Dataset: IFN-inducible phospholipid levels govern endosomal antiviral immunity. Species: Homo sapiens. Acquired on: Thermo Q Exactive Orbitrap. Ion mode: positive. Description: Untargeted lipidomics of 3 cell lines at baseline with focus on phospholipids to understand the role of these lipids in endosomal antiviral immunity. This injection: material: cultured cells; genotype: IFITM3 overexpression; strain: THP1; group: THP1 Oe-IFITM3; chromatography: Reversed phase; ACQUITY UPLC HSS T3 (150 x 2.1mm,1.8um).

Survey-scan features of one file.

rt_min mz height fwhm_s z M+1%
10.01 577.5158 4.0e5 5 1 36
10.03 836.6143 9.4e5 6 1 50
10.04 732.5886 2.8e6 9 1 47
10.04 538.5188 1.3e6 4 1 35
10.04 536.1647 8.9e5 4 1 45
10.04 520.5083 8.3e5 4 1 36
10.04 738.5420 8.3e5 9 - -
10.06 750.5419 1.5e7 6 1 48
10.06 768.5527 6.8e6 6 1 49
10.06 770.6043 3.4e6 13 1 49
10.06 688.5266 1.0e6 6 1 41
10.06 772.5240 5.4e5 6 1 50
10.06 596.5720 4.6e5 5 1 44
10.06 828.6577 4.2e5 9 1 61
10.08 744.5531 1.8e7 8 1 46
10.08 726.5422 6.3e6 9 1 46
10.08 794.5679 4.4e6 5 1 49
10.08 739.5455 4.1e5 8 - -
10.09 766.5344 7.7e5 8 1 47
10.11 774.5993 4.4e6 9 1 51
10.11 764.5579 7.8e5 8 1 47
10.11 758.6047 7.1e5 20 1 43
10.11 832.6528 5.5e5 9 1 47
10.14 812.6147 2.3e6 10 1 49
10.14 714.5425 1.0e6 8 1 43
10.14 221.2223 6.7e5 83 1 12
10.14 1337.8661 8.7e5 6 1 76
10.14 1311.8504 6.5e5 5 1 74
10.16 732.5530 2.2e6 6 1 47
10.16 800.6149 1.2e6 8 1 49
10.17 720.5890 6.8e6 8 1 46
10.17 776.5574 3.7e6 5 1 50
10.17 770.5678 3.0e6 10 1 47
10.17 778.6416 5.5e5 7 1 48
10.21 746.6043 3.6e7 8 1 46
10.21 702.5422 2.6e7 6 1 44
10.21 804.6573 3.7e6 8 1 46
10.21 169.1697 3.4e6 17 - -
10.21 724.5243 1.1e6 6 1 42
10.21 768.5864 1.0e6 7 1 47
10.21 1448.1406 8.2e5 3 1 86
10.21 1404.0785 5.2e5 3 1 92
10.22 740.5577 5.3e5 14 1 46
10.22 1492.2040 3.9e5 5 1 93
10.25 752.5575 1.0e7 6 1 48
10.25 796.6197 1.2e6 13 1 53
10.25 759.6366 6.7e5 5 1 43
10.25 774.5416 4.2e5 6 1 46
10.27 778.5731 7.6e6 6 1 49
10.27 762.5988 1.7e6 8 1 45
10.27 1134.7859 1.0e6 6 1 72
10.27 1108.7703 8.9e5 5 1 64
10.27 822.6329 6.2e5 6 1 60
10.29 728.5581 1.1e7 6 1 45
10.29 790.6286 8.4e6 7 1 43
10.29 848.6824 1.2e6 6 1 48
10.29 830.6734 7.3e5 8 1 52
10.30 788.6150 2.1e7 8 1 50
10.30 772.6199 6.0e6 10 1 48
10.30 846.6680 2.6e6 6 1 51
10.30 785.6522 7.5e5 8 1 52
10.30 734.6047 6.0e5 10 1 44
10.30 605.5475 5.5e5 6 1 41
10.30 872.6837 3.5e5 8 1 56
10.32 746.5688 2.2e7 6 1 47
10.32 816.6457 3.0e6 8 1 48
10.32 814.6307 2.8e6 8 1 48
10.32 768.5504 8.7e5 6 1 42
10.32 810.5976 5.2e5 11 1 48
10.32 874.6990 4.3e5 6 1 47
10.32 1492.1308 3.4e5 4 1 85
10.33 811.6674 1.4e6 8 1 50
10.35 584.5244 1.4e6 5 1 37
10.35 610.1837 4.3e5 4 1 58
10.37 764.5732 6.0e6 5 1 55
10.37 663.4530 4.1e6 4 1 49
10.37 750.5586 3.0e6 4 1 52
10.37 716.5582 1.9e6 8 1 44
10.37 721.5062 1.7e6 5 1 54
10.37 680.4796 1.3e6 4 1 45
10.37 780.5688 5.6e5 3 1 53
10.37 794.5807 3.6e5 3 1 53
10.38 754.5736 5.1e6 9 1 48
10.38 972.7335 1.1e6 5 1 60
10.38 772.5843 8.6e5 8 1 53
10.40 946.7177 1.4e6 5 1 58
10.40 760.6205 1.3e6 10 1 46
10.41 1339.8824 1.9e6 5 1 79
10.41 610.5402 1.3e6 6 1 38
10.41 798.6356 7.9e5 12 1 46
10.41 1361.8642 5.9e5 7 1 78
10.41 1356.9091 3.6e5 5 1 81
10.43 799.6684 5.2e5 10 1 52
10.45 780.5900 1.0e6 10 1 48
10.45 636.5557 7.0e5 7 1 40
10.48 600.5199 8.9e5 5 1 51
10.51 752.5561 1.1e6 6 1 45
10.52 730.5738 1.6e7 6 1 46
10.54 127.1231 4.0e6 314 - -
10.54 169.1698 3.5e6 14 - -
